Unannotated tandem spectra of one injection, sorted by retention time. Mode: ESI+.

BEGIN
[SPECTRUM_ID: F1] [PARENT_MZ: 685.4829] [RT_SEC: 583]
[117.091, 1000]
[175.134, 750]
[291.217, 731]
[670.461, 635]
[467.312, 625]
[313.197, 558]
[505.338, 548]
[173.119, 510]
[295.898, 481]
[233.173, 471]
[656.099, 423]
[400.290, 414]
[394.260, 404]
[619.504, 404]
[679.467, 394]
[117.129, 375]
[389.249, 375]
[457.201, 375]
[683.428, 375]
[506.336, 365]
[524.834, 365]
[148.008, 356]
[390.254, 356]
[410.283, 356]
[447.292, 356]
[554.875, 356]
END

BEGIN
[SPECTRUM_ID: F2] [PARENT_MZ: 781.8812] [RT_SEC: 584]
[117.092, 1000]
[389.250, 698]
[737.501, 690]
[175.135, 684]
[447.289, 676]
[233.175, 640]
[409.264, 590]
[467.306, 590]
[679.455, 590]
[215.144, 525]
[612.412, 425]
[313.201, 417]
[496.319, 417]
[621.412, 403]
[367.261, 388]
[438.297, 388]
[183.106, 367]
[705.823, 367]
[545.370, 360]
[563.376, 360]
[371.246, 331]
[401.250, 331]
[253.846, 324]
[555.372, 324]
[649.459, 317]
[525.349, 309]
[305.867, 302]
[186.126, 295]
[409.762, 288]
[147.015, 281]
[611.875, 281]
[765.463, 281]
[352.225, 273]
[543.887, 273]
[115.076, 259]
END

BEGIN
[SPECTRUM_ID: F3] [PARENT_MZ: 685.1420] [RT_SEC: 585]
[233.177, 1000]
[261.172, 987]
[87.046, 962]
[117.091, 962]
[203.127, 962]
[389.252, 962]
[447.291, 949]
[417.248, 848]
[621.421, 810]
[670.966, 772]
[186.122, 759]
[331.209, 759]
[496.332, 734]
[564.389, 658]
[409.282, 633]
[291.214, 620]
[505.338, 620]
[496.898, 557]
[175.133, 544]
[255.158, 544]
[430.282, 532]
[525.413, 519]
END

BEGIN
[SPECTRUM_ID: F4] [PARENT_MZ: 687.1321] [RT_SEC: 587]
[687.133, 1000]
[685.558, 699]
[685.438, 304]
[409.273, 221]
[505.336, 216]
[467.308, 169]
[621.409, 164]
[115.074, 158]
[408.253, 158]
[87.043, 151]
[175.141, 148]
[322.201, 148]
[525.851, 148]
[233.172, 138]
[612.412, 138]
[186.120, 130]
[195.974, 130]
[322.226, 130]
[563.374, 130]
[564.382, 127]
[313.200, 125]
[341.197, 122]
[622.423, 117]
[389.257, 114]
[108.085, 109]
[545.367, 107]
[309.191, 101]
[573.348, 101]
[331.205, 99]
[473.265, 99]
[679.455, 99]
[351.731, 96]
[671.796, 96]
END

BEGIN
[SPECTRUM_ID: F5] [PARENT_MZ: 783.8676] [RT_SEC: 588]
[783.868, 1000]
[583.397, 220]
[438.288, 218]
[612.914, 213]
[233.174, 200]
[447.298, 188]
[505.342, 181]
[641.427, 177]
[175.131, 163]
[563.378, 159]
[583.894, 154]
[87.042, 145]
[313.195, 143]
[380.749, 136]
[737.501, 134]
[448.298, 129]
[621.420, 122]
[255.156, 120]
[496.833, 120]
[680.455, 120]
[612.417, 111]
[389.253, 109]
[525.354, 109]
[603.914, 109]
[409.274, 107]
[641.927, 107]
[679.457, 107]
[506.349, 104]
[626.925, 104]
[554.371, 102]
[108.088, 100]
[215.150, 100]
[251.191, 100]
[331.203, 100]
[365.229, 100]
[765.477, 98]
END

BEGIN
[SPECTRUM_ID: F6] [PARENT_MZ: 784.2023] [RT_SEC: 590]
[784.206, 1000]
[438.294, 399]
[389.249, 329]
[175.134, 326]
[380.247, 306]
[447.293, 306]
[737.495, 306]
[505.341, 291]
[467.805, 283]
[782.681, 244]
[621.423, 236]
[583.392, 225]
[661.440, 225]
[87.042, 221]
[496.829, 221]
[409.266, 202]
[467.303, 202]
[525.349, 202]
[233.177, 194]
[438.792, 194]
[439.289, 194]
[232.996, 190]
[448.289, 190]
[619.407, 190]
[641.433, 174]
[187.146, 171]
[583.900, 171]
[497.325, 167]
[496.326, 163]
[441.203, 159]
[514.858, 155]
[385.233, 147]
[437.300, 147]
[291.217, 143]
[411.256, 143]
[612.451, 143]
END

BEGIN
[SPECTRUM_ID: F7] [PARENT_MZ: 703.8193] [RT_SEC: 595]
[701.453, 1000]
[117.092, 650]
[626.411, 566]
[568.367, 542]
[372.249, 518]
[448.967, 482]
[670.463, 482]
[139.078, 470]
[186.128, 470]
[496.322, 458]
[554.358, 458]
[626.900, 458]
[690.802, 458]
[612.953, 434]
[640.440, 434]
[438.801, 422]
[379.233, 410]
[690.122, 410]
[302.716, 398]
[413.213, 398]
[451.860, 398]
[295.890, 385]
[399.229, 385]
[467.811, 385]
[557.626, 385]
[423.264, 374]
END

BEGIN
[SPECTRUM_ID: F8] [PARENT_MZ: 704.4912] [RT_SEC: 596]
[175.132, 1000]
[233.180, 696]
[612.421, 674]
[317.873, 641]
[87.043, 630]
[216.927, 565]
[371.243, 554]
[417.254, 533]
[589.352, 500]
[487.331, 467]
[191.070, 446]
[186.118, 424]
[271.203, 424]
[215.164, 413]
[283.148, 413]
[279.178, 402]
[612.909, 402]
[198.000, 391]
[203.128, 391]
[365.222, 380]
[631.388, 380]
[652.720, 380]
[338.913, 370]
[690.133, 370]
[249.210, 359]
END

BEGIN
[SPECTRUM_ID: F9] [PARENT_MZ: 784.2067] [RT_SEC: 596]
[784.207, 1000]
[505.332, 262]
[409.264, 239]
[621.416, 159]
[583.899, 129]
[117.091, 120]
[525.856, 120]
[87.045, 117]
[561.348, 117]
[213.017, 115]
[679.459, 115]
[554.869, 113]
[467.307, 108]
[496.333, 106]
[447.294, 103]
[554.358, 103]
[770.678, 99]
[782.536, 92]
[737.484, 87]
[124.091, 85]
[242.993, 85]
[466.800, 85]
[640.426, 85]
[313.214, 83]
[524.314, 83]
[87.028, 80]
[157.083, 80]
[321.127, 80]
[351.213, 80]
[680.458, 80]
[769.664, 80]
[467.811, 78]
[190.017, 76]
[437.209, 76]
[438.294, 76]
[189.935, 74]
END

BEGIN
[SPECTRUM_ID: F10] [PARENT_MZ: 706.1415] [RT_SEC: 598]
[226.953, 1000]
[158.965, 160]
[216.921, 143]
[227.953, 100]
[706.146, 84]
[362.923, 83]
[430.916, 81]
[443.829, 67]
[252.873, 62]
[331.939, 60]
[588.496, 60]
[583.391, 53]
[158.932, 52]
[294.938, 52]
[510.858, 52]
[572.847, 52]
[90.977, 45]
[250.861, 41]
[389.896, 41]
[353.938, 38]
END

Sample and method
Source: Homo sapiens
Acquired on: maXis
Preparation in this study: Skin sampled with 50% ethanol-soaked cotton swabs, extracted with 100% methanol, internal standards sulfamethizole and sulfachloropyridazine; reverse-phase C18 LC-MS, ESI positive, maXis Impact HD.
This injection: clinical group: transplant recipients, chronic illness; material: axilla skin swab; time: clinic visit; treatment: immunosuppressant therapy after organ transplant; side: Right; extract: methanol 100%; method: reverse phase C18, ESI positive, maXis Impact HD
Study: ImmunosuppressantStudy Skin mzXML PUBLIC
